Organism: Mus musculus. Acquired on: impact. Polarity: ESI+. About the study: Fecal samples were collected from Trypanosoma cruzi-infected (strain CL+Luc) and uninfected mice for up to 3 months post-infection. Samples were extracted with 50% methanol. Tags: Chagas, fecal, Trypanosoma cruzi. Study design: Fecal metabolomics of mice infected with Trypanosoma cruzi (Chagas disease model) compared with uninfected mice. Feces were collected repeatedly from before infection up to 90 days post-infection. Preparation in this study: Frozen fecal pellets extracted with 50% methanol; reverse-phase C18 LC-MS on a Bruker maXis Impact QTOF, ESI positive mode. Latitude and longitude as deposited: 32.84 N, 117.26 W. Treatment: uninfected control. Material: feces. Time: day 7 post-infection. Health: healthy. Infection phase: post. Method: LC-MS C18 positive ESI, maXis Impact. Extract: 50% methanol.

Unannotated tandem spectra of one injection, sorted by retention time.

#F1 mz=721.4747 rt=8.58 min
(99.0854 | 32)
(103.0428 | 24)
(117.0944 | 66)
(157.1260 | 36)
(175.1362 | 57)
(186.1268 | 23)
(233.1770 | 29)
(313.1980 | 26)
(375.2038 | 28)
(389.2491 | 36)
(433.2419 | 29)
(491.2868 | 25)
(505.3386 | 29)
(549.3231 | 33)
(607.3674 | 27)
(665.4106 | 23)
(692.4698 | 29)
(721.4746 | 999)

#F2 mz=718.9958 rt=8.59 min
(99.0873 | 226)
(103.0432 | 500)
(117.0943 | 999)
(157.1259 | 336)
(161.0847 | 285)
(175.1361 | 703)
(186.1262 | 255)
(233.1787 | 449)
(313.2056 | 279)
(331.2150 | 252)
(389.2554 | 398)
(433.2391 | 373)
(447.2918 | 383)
(491.2809 | 538)
(505.3339 | 226)
(549.3265 | 237)
(607.3694 | 346)
(715.4805 | 379)

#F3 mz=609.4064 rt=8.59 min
(117.0957 | 198)
(135.1207 | 118)
(175.1344 | 161)
(313.1988 | 126)
(331.2090 | 120)
(367.3364 | 256)
(368.3429 | 131)
(369.3546 | 323)
(385.3517 | 201)
(386.3505 | 134)
(389.2530 | 182)
(403.3571 | 120)
(404.3667 | 114)
(447.2970 | 176)
(606.0624 | 884)
(606.3955 | 999)
(606.7327 | 498)
(607.0698 | 300)

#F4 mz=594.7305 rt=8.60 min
(99.0842 | 194)
(117.0954 | 606)
(133.0894 | 221)
(175.1358 | 331)
(233.1768 | 212)
(255.1597 | 158)
(331.2085 | 296)
(389.2525 | 534)
(407.1926 | 227)
(447.2895 | 470)
(505.3305 | 312)
(563.3816 | 400)
(581.3113 | 160)
(591.3846 | 998)
(591.7233 | 999)
(592.0562 | 597)
(592.3810 | 302)
(592.7285 | 145)

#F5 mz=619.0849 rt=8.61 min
(115.0779 | 263)
(117.0951 | 999)
(133.0878 | 296)
(157.1224 | 260)
(175.1374 | 355)
(177.1182 | 211)
(233.1763 | 193)
(331.2101 | 253)
(371.2412 | 187)
(375.2023 | 188)
(389.2505 | 540)
(447.2906 | 381)
(481.2649 | 241)
(505.3279 | 274)
(539.3024 | 210)
(597.3438 | 290)
(615.7156 | 178)
(616.3833 | 211)

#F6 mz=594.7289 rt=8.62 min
(117.0940 | 236)
(133.0897 | 77)
(157.1237 | 68)
(175.1370 | 140)
(313.1990 | 130)
(331.2101 | 107)
(371.2387 | 76)
(389.2516 | 162)
(407.1864 | 103)
(437.2386 | 85)
(447.2932 | 212)
(505.3324 | 113)
(563.3787 | 106)
(591.3871 | 457)
(591.7205 | 999)
(592.0532 | 381)
(592.3869 | 192)
(592.7225 | 125)

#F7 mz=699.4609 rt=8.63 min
(117.0586 | 27)
(117.0943 | 64)
(157.1261 | 22)
(175.1369 | 35)
(186.1277 | 28)
(233.1754 | 26)
(313.1981 | 24)
(331.2109 | 20)
(389.2173 | 23)
(389.2503 | 34)
(447.2564 | 36)
(447.2902 | 32)
(505.3016 | 45)
(563.3425 | 20)
(621.3860 | 25)
(670.4573 | 25)
(697.7532 | 21)
(699.4601 | 999)

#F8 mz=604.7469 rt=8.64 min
(103.0425 | 287)
(115.0804 | 436)
(117.0945 | 772)
(133.0891 | 427)
(157.1261 | 451)
(175.1370 | 735)
(313.2018 | 761)
(331.2099 | 463)
(389.2515 | 963)
(404.2416 | 308)
(433.2614 | 295)
(437.2357 | 457)
(447.2971 | 999)
(495.2742 | 395)
(505.3395 | 840)
(553.3178 | 455)
(563.3781 | 432)
(601.3771 | 353)

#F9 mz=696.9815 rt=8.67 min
(99.0841 | 307)
(115.0777 | 238)
(117.0940 | 999)
(133.0896 | 271)
(157.1231 | 362)
(175.1358 | 606)
(233.1762 | 230)
(389.2571 | 289)
(447.2567 | 411)
(447.2901 | 484)
(563.3497 | 306)
(621.3839 | 316)
(639.4254 | 281)
(639.7551 | 232)
(670.4566 | 289)
(670.9634 | 228)
(679.4233 | 278)
(693.4690 | 569)

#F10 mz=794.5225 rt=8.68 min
(87.0483 | 24)
(99.0844 | 28)
(117.0948 | 79)
(157.1068 | 30)
(157.1234 | 26)
(175.1359 | 73)
(186.1264 | 31)
(233.1765 | 39)
(313.2011 | 28)
(347.1689 | 27)
(389.2558 | 36)
(405.2090 | 31)
(447.2969 | 34)
(505.3371 | 25)
(637.3771 | 36)
(695.4218 | 34)
(753.4586 | 28)
(794.5206 | 999)

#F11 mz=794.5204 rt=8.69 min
(99.0843 | 33)
(117.0948 | 91)
(157.1071 | 41)
(157.1255 | 41)
(175.1366 | 70)
(186.1282 | 35)
(233.1768 | 32)
(313.1985 | 25)
(389.2529 | 40)
(405.2094 | 32)
(447.2947 | 46)
(505.3315 | 31)
(521.2930 | 31)
(579.3337 | 29)
(637.3777 | 30)
(695.4177 | 43)
(753.4614 | 39)
(794.5213 | 999)

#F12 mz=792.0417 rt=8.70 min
(87.0486 | 272)
(99.0848 | 335)
(103.0427 | 383)
(115.0790 | 228)
(117.0949 | 999)
(157.1087 | 299)
(157.1253 | 452)
(175.1363 | 917)
(186.1274 | 266)
(215.1500 | 216)
(233.1746 | 536)
(389.2517 | 327)
(405.2110 | 309)
(447.2935 | 373)
(637.3749 | 291)
(695.4176 | 252)
(753.4567 | 429)
(788.5295 | 389)

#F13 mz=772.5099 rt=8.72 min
(99.0847 | 26)
(103.0424 | 26)
(117.0945 | 101)
(157.1077 | 31)
(157.1231 | 27)
(175.1346 | 77)
(233.1765 | 30)
(313.2006 | 25)
(389.2541 | 39)
(419.2262 | 32)
(447.2929 | 48)
(505.3368 | 30)
(563.3725 | 29)
(593.3566 | 28)
(651.3967 | 37)
(709.4335 | 35)
(767.4775 | 28)
(772.5085 | 999)

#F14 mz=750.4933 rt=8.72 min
(117.0947 | 92)
(157.1063 | 32)
(157.1260 | 35)
(175.1350 | 58)
(186.1249 | 29)
(233.1761 | 30)
(389.2519 | 53)
(433.2386 | 32)
(447.2931 | 51)
(505.3351 | 30)
(549.3262 | 28)
(607.3674 | 31)
(665.4079 | 28)
(747.4870 | 101)
(747.8188 | 117)
(748.1520 | 78)
(748.4889 | 71)
(750.4944 | 999)

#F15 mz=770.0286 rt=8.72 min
(99.0852 | 330)
(103.0433 | 212)
(115.0789 | 320)
(117.0944 | 999)
(157.1254 | 461)
(175.1364 | 677)
(186.1284 | 425)
(233.1774 | 621)
(389.2555 | 355)
(419.2275 | 339)
(447.2914 | 435)
(477.2713 | 330)
(535.3057 | 216)
(563.3755 | 234)
(593.3515 | 263)
(651.3915 | 296)
(766.5130 | 230)
(767.4802 | 330)

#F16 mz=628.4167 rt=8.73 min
(103.0434 | 117)
(115.0772 | 83)
(117.0949 | 219)
(175.1354 | 220)
(233.1732 | 107)
(313.2009 | 81)
(389.2517 | 169)
(447.2903 | 212)
(505.3379 | 120)
(563.3738 | 106)
(567.3030 | 72)
(621.4133 | 89)
(625.3420 | 77)
(625.4081 | 999)
(625.7419 | 974)
(626.0783 | 825)
(626.4074 | 388)
(626.7388 | 115)

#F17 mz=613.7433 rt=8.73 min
(87.0489 | 240)
(89.0634 | 259)
(99.0834 | 210)
(115.0805 | 220)
(117.0946 | 597)
(133.0884 | 384)
(175.1347 | 398)
(313.1990 | 349)
(331.2119 | 208)
(389.2532 | 427)
(447.2951 | 299)
(476.2774 | 210)
(505.3357 | 332)
(563.3389 | 259)
(563.3630 | 274)
(610.7355 | 999)
(611.0671 | 748)
(611.3948 | 594)

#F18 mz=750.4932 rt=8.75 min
(99.0838 | 31)
(103.0432 | 27)
(115.0787 | 32)
(117.0943 | 98)
(175.1352 | 72)
(233.1758 | 45)
(389.2506 | 42)
(433.2426 | 40)
(447.2952 | 44)
(505.3315 | 31)
(549.3267 | 35)
(607.3659 | 31)
(665.4089 | 35)
(747.4858 | 124)
(747.8185 | 148)
(748.1528 | 90)
(748.4850 | 54)
(750.4941 | 999)

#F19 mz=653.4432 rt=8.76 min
(87.0494 | 254)
(99.0847 | 212)
(115.0784 | 211)
(117.0946 | 999)
(133.0875 | 337)
(175.1367 | 766)
(177.1147 | 215)
(233.1769 | 359)
(313.1968 | 292)
(389.2518 | 510)
(447.2929 | 458)
(505.3387 | 370)
(525.2866 | 235)
(563.3771 | 313)
(583.3226 | 240)
(621.4127 | 218)
(641.3656 | 216)
(651.4046 | 294)

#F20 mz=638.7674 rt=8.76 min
(87.0490 | 363)
(99.0853 | 299)
(103.0431 | 252)
(115.0793 | 317)
(117.0949 | 999)
(133.0892 | 426)
(157.1245 | 359)
(175.1369 | 800)
(177.1143 | 456)
(233.1752 | 249)
(331.2094 | 378)
(371.2410 | 311)
(389.2519 | 784)
(447.2930 | 562)
(505.3351 | 554)
(563.3715 | 383)
(597.3458 | 302)
(621.4235 | 332)

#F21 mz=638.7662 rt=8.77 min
(89.0639 | 368)
(99.0850 | 328)
(115.0801 | 385)
(117.0940 | 999)
(133.0903 | 540)
(144.0827 | 270)
(175.1369 | 612)
(188.1050 | 279)
(233.1770 | 449)
(313.2006 | 363)
(331.2108 | 263)
(389.2518 | 725)
(447.2918 | 527)
(505.3352 | 679)
(539.3051 | 265)
(563.3751 | 311)
(597.3454 | 341)
(621.4213 | 498)

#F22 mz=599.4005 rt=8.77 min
(103.0439 | 261)
(117.0942 | 563)
(133.0900 | 233)
(157.1256 | 259)
(175.1352 | 376)
(233.1749 | 351)
(313.1987 | 365)
(331.2108 | 302)
(363.1619 | 358)
(389.2523 | 445)
(447.2925 | 413)
(505.3269 | 440)
(563.3760 | 277)
(595.3315 | 216)
(596.0575 | 596)
(596.3957 | 999)
(596.7275 | 567)
(597.0655 | 239)

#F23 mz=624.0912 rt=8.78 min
(117.0947 | 654)
(133.0894 | 499)
(175.1343 | 442)
(177.1131 | 225)
(233.1778 | 216)
(313.2021 | 301)
(331.2126 | 199)
(371.2419 | 227)
(389.2497 | 669)
(437.2347 | 347)
(447.2930 | 580)
(505.3350 | 498)
(553.3193 | 205)
(563.3781 | 380)
(611.3555 | 234)
(621.0586 | 252)
(621.4135 | 428)
(622.0268 | 999)

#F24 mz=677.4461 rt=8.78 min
(87.0483 | 49)
(99.0852 | 48)
(103.0413 | 56)
(115.0802 | 74)
(117.0936 | 149)
(131.0732 | 71)
(133.0903 | 113)
(157.1235 | 53)
(175.1361 | 95)
(389.2447 | 56)
(505.3304 | 57)
(563.3781 | 50)
(577.3569 | 48)
(621.4192 | 73)
(641.4345 | 283)
(641.9389 | 235)
(674.4317 | 57)
(677.4451 | 999)

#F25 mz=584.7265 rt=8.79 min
(117.0950 | 551)
(157.1063 | 241)
(175.1371 | 213)
(233.1775 | 155)
(331.2094 | 216)
(371.2441 | 146)
(377.1781 | 204)
(389.2503 | 416)
(435.2170 | 168)
(447.2926 | 351)
(461.2753 | 169)
(505.3333 | 239)
(519.3194 | 154)
(581.3726 | 270)
(581.7133 | 200)
(582.0502 | 170)
(582.3683 | 999)
(582.8717 | 963)

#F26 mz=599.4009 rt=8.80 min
(87.0494 | 171)
(99.0845 | 242)
(103.0425 | 158)
(117.0952 | 372)
(175.1362 | 197)
(233.1745 | 163)
(313.2002 | 158)
(331.2083 | 201)
(363.1631 | 194)
(389.2505 | 366)
(447.2957 | 384)
(505.3336 | 334)
(537.2909 | 175)
(595.3364 | 192)
(596.0558 | 992)
(596.3934 | 999)
(596.7269 | 670)
(597.0607 | 299)

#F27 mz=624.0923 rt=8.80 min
(87.0498 | 224)
(115.0771 | 228)
(117.0956 | 881)
(157.1277 | 272)
(175.1346 | 532)
(233.1768 | 202)
(313.2020 | 205)
(331.2096 | 237)
(371.2415 | 267)
(389.2511 | 779)
(437.2421 | 208)
(447.2941 | 702)
(505.3306 | 506)
(563.3756 | 315)
(611.3599 | 338)
(620.7288 | 268)
(621.4120 | 391)
(622.0301 | 999)

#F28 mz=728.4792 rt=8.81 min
(117.0571 | 30)
(117.0952 | 73)
(157.1081 | 26)
(157.1255 | 39)
(175.1351 | 66)
(186.1257 | 26)
(233.1770 | 46)
(306.2816 | 28)
(389.2177 | 37)
(389.2472 | 41)
(447.2592 | 41)
(505.2995 | 34)
(505.3340 | 34)
(563.3359 | 32)
(563.3722 | 29)
(621.3829 | 39)
(679.4374 | 26)
(728.4801 | 999)

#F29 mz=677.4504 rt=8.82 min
(99.0834 | 86)
(117.0942 | 317)
(133.0899 | 147)
(175.1357 | 316)
(233.1763 | 105)
(389.2506 | 99)
(447.2923 | 131)
(505.3403 | 83)
(641.4380 | 294)
(641.9373 | 212)
(642.4397 | 129)
(674.1050 | 529)
(674.4410 | 985)
(674.7166 | 88)
(674.7784 | 563)
(675.1121 | 260)
(675.4395 | 145)
(677.4455 | 999)

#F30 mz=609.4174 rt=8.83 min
(87.0498 | 320)
(115.0800 | 300)
(117.0933 | 585)
(133.0898 | 424)
(157.1056 | 300)
(175.1375 | 669)
(233.1776 | 323)
(313.2011 | 517)
(331.2095 | 465)
(389.2545 | 999)
(393.2136 | 591)
(447.2938 | 698)
(469.2886 | 299)
(505.3376 | 541)
(506.3412 | 336)
(563.3725 | 428)
(567.3361 | 358)
(606.0594 | 382)

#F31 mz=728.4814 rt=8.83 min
(115.0793 | 26)
(117.0580 | 31)
(117.0945 | 83)
(157.1241 | 26)
(175.1367 | 56)
(186.1257 | 29)
(233.1771 | 52)
(331.2097 | 26)
(389.2175 | 34)
(389.2546 | 48)
(447.2609 | 50)
(447.2952 | 46)
(505.3030 | 38)
(563.3392 | 28)
(621.3803 | 37)
(679.4227 | 27)
(699.4836 | 37)
(728.4826 | 999)

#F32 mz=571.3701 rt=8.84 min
(99.0837 | 48)
(103.0427 | 68)
(117.0951 | 144)
(175.1333 | 47)
(233.1790 | 51)
(313.2022 | 61)
(322.8664 | 45)
(331.2133 | 53)
(333.1534 | 72)
(389.2530 | 152)
(390.2534 | 59)
(391.2045 | 43)
(447.2936 | 158)
(468.2799 | 54)
(505.3403 | 74)
(526.3145 | 43)
(563.3724 | 74)
(571.3676 | 999)

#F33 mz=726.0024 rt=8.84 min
(99.0852 | 489)
(115.0799 | 290)
(117.0953 | 999)
(157.1263 | 292)
(175.1349 | 766)
(186.1309 | 303)
(233.1766 | 444)
(389.2499 | 509)
(447.2539 | 318)
(447.2939 | 547)
(505.3018 | 380)
(505.3351 | 355)
(563.3499 | 290)
(621.4219 | 269)
(679.4260 | 566)
(703.7961 | 254)
(722.4882 | 635)
(722.9991 | 432)

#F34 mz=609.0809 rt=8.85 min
(87.0485 | 390)
(89.0625 | 290)
(115.0789 | 396)
(117.0956 | 999)
(133.0898 | 412)
(175.1366 | 710)
(233.1761 | 466)
(313.2016 | 408)
(331.2123 | 408)
(389.2504 | 964)
(393.2099 | 607)
(440.2749 | 293)
(447.2937 | 679)
(505.3353 | 485)
(567.3385 | 394)
(605.7230 | 769)
(606.0619 | 508)
(606.3976 | 302)

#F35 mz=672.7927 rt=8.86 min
(87.0494 | 76)
(99.0857 | 102)
(115.0800 | 94)
(117.0951 | 183)
(133.0905 | 96)
(157.1250 | 73)
(175.1357 | 170)
(177.1169 | 109)
(389.2470 | 84)
(447.2945 | 71)
(614.7485 | 96)
(615.0842 | 96)
(615.4135 | 82)
(669.4468 | 255)
(669.7755 | 77)
(669.9527 | 205)
(670.4574 | 999)
(670.9601 | 731)

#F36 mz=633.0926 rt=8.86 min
(87.0483 | 441)
(99.0861 | 363)
(115.0795 | 325)
(117.0950 | 908)
(133.0897 | 721)
(175.1366 | 706)
(177.1143 | 407)
(371.2448 | 382)
(389.2529 | 689)
(403.2432 | 344)
(447.2939 | 518)
(505.3355 | 500)
(563.3761 | 443)
(611.0674 | 450)
(630.0691 | 997)
(630.4047 | 999)
(630.7452 | 594)
(631.4050 | 354)

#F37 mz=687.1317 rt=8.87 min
(87.0480 | 502)
(89.0640 | 614)
(99.0849 | 450)
(115.0793 | 508)
(117.0948 | 956)
(133.0901 | 672)
(157.1258 | 346)
(175.1360 | 999)
(177.1160 | 473)
(233.1755 | 594)
(447.2940 | 559)
(505.3336 | 381)
(563.3777 | 393)
(629.4190 | 774)
(629.7659 | 857)
(630.0961 | 470)
(684.1040 | 353)
(685.2097 | 355)

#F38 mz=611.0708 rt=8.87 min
(87.0490 | 135)
(115.0808 | 82)
(117.0941 | 281)
(133.0901 | 102)
(175.1366 | 112)
(313.1969 | 80)
(331.2108 | 95)
(371.2414 | 63)
(389.2526 | 137)
(393.2117 | 74)
(440.2677 | 85)
(447.2931 | 187)
(498.3109 | 68)
(505.3373 | 150)
(608.3763 | 65)
(609.0342 | 204)
(609.3645 | 205)
(611.0694 | 999)

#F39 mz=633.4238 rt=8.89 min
(89.0658 | 307)
(99.0841 | 270)
(103.0436 | 246)
(115.0787 | 330)
(117.0947 | 773)
(175.1366 | 579)
(233.1799 | 311)
(331.2090 | 248)
(389.2518 | 378)
(407.1953 | 281)
(447.2574 | 276)
(447.2925 | 536)
(505.3381 | 313)
(563.3789 | 348)
(630.0779 | 503)
(630.4135 | 999)
(630.7491 | 551)
(631.4060 | 336)

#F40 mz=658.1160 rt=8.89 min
(87.0481 | 249)
(89.0643 | 258)
(115.0785 | 344)
(117.0946 | 999)
(133.0903 | 606)
(157.1264 | 308)
(175.1360 | 563)
(177.1173 | 303)
(233.1769 | 313)
(389.2554 | 454)
(419.2683 | 272)
(447.2873 | 508)
(505.3319 | 427)
(563.3711 | 269)
(600.4026 | 253)
(654.7565 | 338)
(655.0956 | 260)
(655.4214 | 366)

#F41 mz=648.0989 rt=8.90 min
(99.0848 | 98)
(103.0445 | 78)
(117.0955 | 224)
(157.1262 | 90)
(175.1365 | 119)
(233.1791 | 65)
(389.2500 | 111)
(447.2946 | 97)
(451.2144 | 72)
(505.3354 | 87)
(563.3743 | 76)
(621.4181 | 87)
(644.4084 | 57)
(644.7554 | 699)
(645.0927 | 999)
(645.4270 | 553)
(645.7596 | 248)
(646.0944 | 83)

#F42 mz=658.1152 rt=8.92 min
(89.0649 | 341)
(115.0783 | 376)
(117.0946 | 999)
(133.0885 | 390)
(175.1356 | 599)
(177.1146 | 339)
(233.1776 | 426)
(313.1988 | 287)
(331.2102 | 291)
(371.2354 | 306)
(389.2532 | 405)
(447.2942 | 749)
(505.3348 | 482)
(563.3779 | 420)
(621.4201 | 246)
(655.4354 | 333)
(655.9318 | 303)
(656.4036 | 301)

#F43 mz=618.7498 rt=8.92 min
(99.0843 | 349)
(103.0435 | 310)
(115.0806 | 325)
(117.0962 | 999)
(133.0900 | 312)
(175.1367 | 654)
(233.1789 | 411)
(313.2015 | 426)
(331.2115 | 374)
(363.1641 | 516)
(389.2552 | 787)
(421.2036 | 342)
(447.2917 | 757)
(505.3324 | 734)
(563.3752 | 488)
(615.3979 | 791)
(615.7402 | 858)
(616.3968 | 334)

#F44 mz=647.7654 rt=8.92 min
(87.0484 | 50)
(103.0427 | 50)
(115.0798 | 63)
(117.0936 | 118)
(133.0904 | 74)
(175.1337 | 78)
(389.2510 | 92)
(447.2948 | 96)
(505.3310 | 73)
(563.3794 | 54)
(590.0649 | 104)
(590.4049 | 57)
(644.4108 | 96)
(644.7572 | 999)
(645.0917 | 919)
(645.4252 | 617)
(645.7603 | 383)
(646.0887 | 133)

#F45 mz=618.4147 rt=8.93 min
(99.0849 | 214)
(103.0417 | 237)
(117.0949 | 634)
(175.1376 | 389)
(313.1994 | 230)
(331.2107 | 265)
(363.1624 | 300)
(389.2523 | 539)
(447.2905 | 409)
(483.2844 | 222)
(505.3329 | 319)
(541.3286 | 199)
(563.3766 | 289)
(595.3315 | 241)
(615.4022 | 999)
(615.7372 | 773)
(616.0782 | 532)
(616.4133 | 265)

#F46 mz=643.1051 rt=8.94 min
(89.0652 | 288)
(115.0791 | 299)
(117.0954 | 999)
(133.0885 | 530)
(157.1257 | 359)
(175.1355 | 753)
(177.1160 | 270)
(186.1269 | 370)
(313.1982 | 311)
(371.2418 | 275)
(389.2496 | 495)
(437.2376 | 330)
(447.2940 | 657)
(505.3341 | 500)
(563.3790 | 350)
(621.4119 | 274)
(640.0664 | 351)
(640.4160 | 348)

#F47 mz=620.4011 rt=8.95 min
(99.0852 | 65)
(115.0794 | 58)
(117.0953 | 181)
(133.0883 | 58)
(157.1235 | 58)
(175.1354 | 150)
(313.2010 | 78)
(331.2142 | 103)
(363.1654 | 99)
(371.2437 | 68)
(389.2514 | 162)
(421.2016 | 73)
(447.2943 | 167)
(505.3359 | 146)
(506.3466 | 63)
(563.3710 | 128)
(595.3286 | 62)
(620.3988 | 999)

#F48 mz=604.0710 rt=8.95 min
(87.0487 | 379)
(99.0857 | 340)
(117.0946 | 999)
(157.1242 | 451)
(175.1365 | 698)
(313.1998 | 470)
(319.1344 | 338)
(331.2126 | 308)
(371.2412 | 298)
(377.1776 | 324)
(389.2505 | 824)
(403.2288 | 324)
(447.2946 | 775)
(490.3005 | 372)
(505.3322 | 633)
(600.7264 | 616)
(601.0624 | 637)
(601.3928 | 344)

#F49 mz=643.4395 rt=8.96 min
(115.0779 | 271)
(117.0959 | 999)
(133.0893 | 560)
(157.1266 | 271)
(175.1359 | 608)
(233.1785 | 301)
(313.1984 | 433)
(331.2101 | 297)
(389.2502 | 573)
(437.2402 | 356)
(447.2936 | 728)
(495.2764 | 271)
(505.3319 | 544)
(549.3427 | 346)
(563.3754 | 410)
(611.3613 | 423)
(621.4109 | 276)
(640.4086 | 319)

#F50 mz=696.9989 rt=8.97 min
(99.0847 | 341)
(117.0945 | 864)
(157.1247 | 437)
(175.1361 | 999)
(186.1275 | 395)
(233.1762 | 594)
(313.2009 | 341)
(331.2116 | 377)
(389.2515 | 841)
(447.2945 | 898)
(505.3342 | 577)
(563.3757 | 437)
(621.4164 | 422)
(679.4640 | 387)
(693.4520 | 518)
(693.7906 | 719)
(694.1222 | 388)
(694.4352 | 345)

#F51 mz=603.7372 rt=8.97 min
(87.0473 | 222)
(99.0847 | 239)
(117.0945 | 485)
(175.1357 | 280)
(233.1775 | 272)
(313.1996 | 176)
(331.2115 | 261)
(371.2398 | 194)
(377.1805 | 190)
(389.2480 | 440)
(447.2956 | 501)
(505.3330 | 316)
(548.3358 | 166)
(563.3810 | 337)
(600.7299 | 919)
(601.0639 | 999)
(601.4010 | 645)
(601.7390 | 164)

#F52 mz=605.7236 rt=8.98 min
(87.0484 | 57)
(103.0421 | 52)
(115.0779 | 49)
(117.0946 | 167)
(175.1344 | 108)
(177.1161 | 48)
(186.1273 | 52)
(313.2004 | 60)
(319.1413 | 60)
(331.2082 | 51)
(377.1786 | 49)
(389.2509 | 153)
(403.2332 | 65)
(447.2934 | 163)
(505.3360 | 92)
(551.2980 | 55)
(563.3759 | 68)
(605.7243 | 999)

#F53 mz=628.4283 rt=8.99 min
(117.0947 | 338)
(175.1359 | 229)
(223.0671 | 547)
(224.0652 | 143)
(225.0450 | 280)
(285.0122 | 417)
(299.0645 | 507)
(355.0703 | 999)
(356.0728 | 468)
(357.0713 | 167)
(359.0322 | 241)
(371.1019 | 267)
(389.2521 | 176)
(447.2936 | 251)
(505.3372 | 204)
(563.3778 | 180)
(621.4186 | 148)
(625.3846 | 250)

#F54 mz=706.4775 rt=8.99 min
(87.0488 | 258)
(89.0633 | 369)
(99.0842 | 308)
(115.0790 | 363)
(117.0948 | 999)
(133.0903 | 798)
(157.1265 | 322)
(166.0924 | 258)
(175.1362 | 740)
(177.1161 | 361)
(233.1759 | 462)
(563.3780 | 264)
(648.7670 | 317)
(649.1102 | 288)
(667.4274 | 282)
(670.4506 | 289)
(670.9547 | 284)
(703.4507 | 308)

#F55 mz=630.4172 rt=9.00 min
(117.0948 | 156)
(175.1363 | 93)
(223.0655 | 439)
(225.0455 | 266)
(281.0545 | 105)
(285.0115 | 317)
(299.0631 | 393)
(300.0649 | 128)
(355.0712 | 905)
(356.0721 | 282)
(357.0703 | 162)
(359.0315 | 222)
(371.1018 | 226)
(389.2533 | 144)
(447.2938 | 126)
(505.3346 | 128)
(563.3770 | 122)
(630.4161 | 999)

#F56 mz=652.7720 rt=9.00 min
(87.0511 | 350)
(89.0632 | 370)
(99.0838 | 522)
(115.0793 | 475)
(117.0955 | 798)
(157.1256 | 345)
(175.1353 | 580)
(233.1785 | 378)
(389.2473 | 511)
(535.3250 | 367)
(630.0825 | 362)
(630.4133 | 409)
(630.7476 | 414)
(649.4135 | 999)
(649.7561 | 834)
(650.0886 | 519)
(650.4210 | 344)
(650.7392 | 422)

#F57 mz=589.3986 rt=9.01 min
(87.0497 | 184)
(117.0944 | 536)
(157.1247 | 232)
(175.1351 | 310)
(301.1587 | 175)
(331.2083 | 176)
(371.2383 | 214)
(389.2542 | 422)
(391.1967 | 347)
(447.2895 | 455)
(449.2420 | 229)
(505.3430 | 223)
(526.3127 | 178)
(586.0517 | 519)
(586.3879 | 999)
(586.7267 | 400)
(587.0560 | 221)
(587.5467 | 435)

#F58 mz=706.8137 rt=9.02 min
(87.0489 | 367)
(89.0635 | 374)
(99.0844 | 534)
(115.0788 | 849)
(117.0944 | 999)
(133.0893 | 817)
(144.0809 | 471)
(157.1252 | 602)
(175.1362 | 909)
(177.1159 | 589)
(186.1265 | 351)
(233.1732 | 511)
(389.2477 | 412)
(447.2910 | 407)
(505.3352 | 441)
(563.3731 | 343)
(648.7712 | 506)
(649.1029 | 833)

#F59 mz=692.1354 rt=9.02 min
(87.0478 | 314)
(89.0645 | 395)
(99.0841 | 510)
(115.0789 | 353)
(117.0943 | 999)
(133.0884 | 505)
(144.0807 | 284)
(157.1241 | 396)
(175.1351 | 754)
(177.1146 | 319)
(233.1752 | 391)
(389.2498 | 331)
(447.2931 | 360)
(505.3337 | 276)
(563.3743 | 320)
(623.3950 | 270)
(634.0988 | 297)
(689.1155 | 360)

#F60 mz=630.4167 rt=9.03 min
(117.0945 | 182)
(175.1349 | 111)
(223.0659 | 432)
(225.0455 | 213)
(281.0510 | 104)
(285.0105 | 282)
(299.0634 | 428)
(355.0714 | 668)
(356.0712 | 310)
(357.0718 | 105)
(359.0287 | 192)
(371.1021 | 217)
(389.2518 | 137)
(393.2083 | 103)
(447.2922 | 190)
(505.3384 | 141)
(621.4137 | 101)
(630.4157 | 999)
